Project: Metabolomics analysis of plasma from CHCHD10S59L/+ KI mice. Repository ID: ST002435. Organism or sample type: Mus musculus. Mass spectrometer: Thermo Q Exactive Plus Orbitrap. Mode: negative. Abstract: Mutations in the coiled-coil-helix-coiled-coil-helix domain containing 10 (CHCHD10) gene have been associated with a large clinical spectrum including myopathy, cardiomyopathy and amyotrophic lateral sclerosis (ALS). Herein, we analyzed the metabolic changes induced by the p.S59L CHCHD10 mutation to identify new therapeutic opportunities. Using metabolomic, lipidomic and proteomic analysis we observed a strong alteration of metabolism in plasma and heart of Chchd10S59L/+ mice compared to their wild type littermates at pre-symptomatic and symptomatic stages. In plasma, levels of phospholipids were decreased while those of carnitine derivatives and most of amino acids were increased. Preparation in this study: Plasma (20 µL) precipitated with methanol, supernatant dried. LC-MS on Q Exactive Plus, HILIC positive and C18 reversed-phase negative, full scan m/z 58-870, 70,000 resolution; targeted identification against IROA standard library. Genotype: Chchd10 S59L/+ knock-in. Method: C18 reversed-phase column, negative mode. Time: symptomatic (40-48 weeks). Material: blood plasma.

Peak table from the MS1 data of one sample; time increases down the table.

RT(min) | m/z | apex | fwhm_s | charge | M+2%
9.14 | 218.082 | 5.1e5 | 3 | 1 | -
9.14 | 230.140 | 1.9e5 | 5 | - | -
9.16 | 118.926 | 3.4e5 | 4 | - | -
9.16 | 347.136 | 9.4e5 | 4 | 1 | 4
9.16 | 198.113 | 7.2e5 | 3 | 1 | -
9.16 | 369.117 | 1.8e5 | 4 | - | -
9.18 | 371.219 | 4.4e5 | 6 | 1 | -
9.18 | 251.177 | 1.6e5 | 3 | - | -
9.19 | 212.129 | 2.1e5 | 4 | - | -
9.19 | 398.230 | 3.1e5 | 3 | 1 | -
9.19 | 272.055 | 2.0e5 | 4 | 1 | -
9.20 | 163.076 | 1.7e5 | 5 | - | -
9.20 | 283.167 | 5.9e5 | 4 | 1 | -
9.20 | 465.309 | 4.2e5 | 4 | 1 | -
9.21 | 236.093 | 3.8e5 | 4 | 1 | -
9.21 | 228.124 | 8.1e5 | 3 | 1 | -
9.22 | 254.140 | 1.0e6 | 3 | 1 | -
9.22 | 210.077 | 2.3e5 | 3 | - | -
9.22 | 322.128 | 1.6e5 | 4 | - | -
9.22 | 210.150 | 1.5e5 | 4 | - | -
9.22 | 310.167 | 2.6e5 | 3 | 1 | -
9.22 | 183.066 | 1.7e5 | 3 | - | -
9.24 | 201.113 | 7.0e5 | 4 | 1 | -
9.24 | 104.953 | 1.8e5 | 46 | - | -
9.24 | 366.133 | 1.6e5 | 3 | - | -
9.24 | 273.135 | 1.6e5 | 5 | - | -
9.25 | 118.926 | 3.0e5 | 2 | - | -
9.25 | 229.108 | 5.4e5 | 5 | 1 | -
9.25 | 357.204 | 4.2e5 | 5 | 1 | -
9.25 | 198.150 | 3.4e5 | 3 | - | -
9.25 | 310.128 | 1.6e5 | 3 | - | -
9.25 | 190.050 | 1.5e5 | 3 | - | -
9.26 | 242.140 | 6.4e5 | 4 | 1 | -
9.26 | 203.002 | 3.6e5 | 7 | - | -
9.26 | 421.162 | 1.5e5 | 3 | 1 | -
9.26 | 257.103 | 8.5e5 | 4 | 1 | -
9.27 | 146.960 | 4.5e5 | 16 | - | -
9.27 | 169.086 | 1.7e5 | 7 | - | -
9.27 | 279.086 | 1.6e5 | 4 | - | -
9.28 | 227.092 | 8.4e5 | 4 | - | -
